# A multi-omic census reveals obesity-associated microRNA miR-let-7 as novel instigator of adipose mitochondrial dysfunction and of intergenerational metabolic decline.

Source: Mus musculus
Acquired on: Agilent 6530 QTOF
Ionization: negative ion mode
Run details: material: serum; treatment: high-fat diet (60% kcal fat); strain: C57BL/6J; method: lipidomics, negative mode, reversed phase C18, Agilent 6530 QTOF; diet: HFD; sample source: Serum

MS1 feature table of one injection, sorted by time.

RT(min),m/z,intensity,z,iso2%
7.68,160.979,1.7e3,-,-
7.69,403.009,1.7e3,-,-
7.69,454.123,1.2e3,-,-
7.70,960.742,3.1e3,1,29
7.70,335.038,1.7e3,-,-
7.70,365.034,1.1e3,-,-
7.70,499.175,1.5e3,-,-
7.70,441.004,1.3e3,-,-
7.70,155.033,1.3e3,-,-
7.70,526.990,1.2e3,-,-
7.71,321.009,1.5e3,-,-
7.72,101.003,2.0e3,-,-
7.72,221.004,1.6e3,-,-
7.72,531.004,1.5e3,-,-
7.72,868.626,1.1e3,-,-
7.72,695.613,1.1e3,-,-
7.73,421.161,2.0e3,-,-
7.73,745.631,1.3e3,-,-
7.73,746.620,1.3e3,-,-
7.73,288.020,1.3e3,-,-
7.73,438.972,1.1e3,-,-
7.74,806.609,1.7e3,1,-
7.75,217.126,2.3e3,-,-
7.75,784.626,1.4e3,-,-
7.75,719.619,1.1e3,-,-
7.75,668.612,2.9e3,1,-
7.75,832.624,1.7e3,-,-
7.75,159.080,1.6e3,-,-
7.75,197.057,1.5e3,-,-
7.75,822.648,1.5e3,1,-
7.75,772.663,1.3e3,1,-
7.76,155.009,1.9e3,-,-
7.76,796.633,1.6e3,-,-
7.76,511.353,1.2e3,-,-
7.77,744.635,1.8e3,-,-
7.77,449.004,1.7e3,-,-
7.77,297.087,1.2e3,-,-
7.77,269.248,1.2e3,-,-
7.78,718.616,1.9e3,-,-
7.78,202.034,1.4e3,-,-
7.78,812.608,1.3e3,-,-
7.79,1010.757,2.8e3,-,-
7.79,160.978,1.7e3,-,-
7.79,768.640,1.5e3,-,-
7.79,284.271,1.2e3,-,-
7.79,833.627,1.1e3,-,-
7.79,485.011,1.1e3,-,-
7.80,59.080,3.4e3,-,-
7.80,1010.761,3.0e3,-,-
7.80,256.240,2.3e3,-,-
7.80,650.611,1.4e3,1,-
7.80,241.221,1.3e3,-,-
7.80,809.629,1.9e3,-,-
7.80,321.006,1.8e3,-,-
7.80,337.235,1.7e3,-,-
7.80,225.023,1.1e3,-,-
7.81,742.651,2.6e3,1,-
7.81,227.205,1.4e3,-,-
7.82,1011.760,1.7e3,-,-
7.82,695.628,1.2e3,-,-
7.83,738.660,2.4e3,-,-
7.83,283.036,2.2e3,-,-
7.83,277.188,1.9e3,-,-
7.83,203.031,1.5e3,-,-
7.83,834.637,1.2e3,1,-
7.84,724.643,1.2e3,-,-
7.85,696.627,1.1e3,-,-
7.85,739.663,1.3e3,1,-
7.87,240.103,1.1e3,-,-
7.87,307.028,1.1e3,-,-
7.88,223.144,2.1e3,-,-
7.88,283.038,2.0e3,-,-
7.88,792.862,1.4e3,-,-
7.88,239.000,1.1e3,-,-
7.89,253.033,1.2e3,-,-
7.92,59.080,3.3e3,-,-
7.92,134.049,1.3e3,-,-
7.93,311.174,1.3e3,-,-
7.93,485.013,1.2e3,-,-
7.94,299.151,1.1e3,-,-
7.94,195.087,1.1e3,-,-
7.95,824.697,1.3e3,1,-
7.95,234.980,1.2e3,-,-
7.95,567.015,1.1e3,-,-
7.96,269.096,1.4e3,-,-
7.96,447.034,1.3e3,-,-
7.96,240.984,1.1e3,-,-
7.97,101.003,2.1e3,-,-
7.99,417.038,1.5e3,-,-
7.99,520.912,1.2e3,-,-
7.99,253.036,1.4e3,-,-
7.99,303.007,1.2e3,-,-
8.00,341.115,1.5e3,-,-
8.00,401.140,1.4e3,-,-
8.00,233.034,1.3e3,-,-
8.00,454.120,1.2e3,-,-
8.00,765.626,1.1e3,-,-
8.01,113.075,2.7e3,-,-
8.01,138.024,1.5e3,-,-
8.02,723.671,1.5e3,-,-
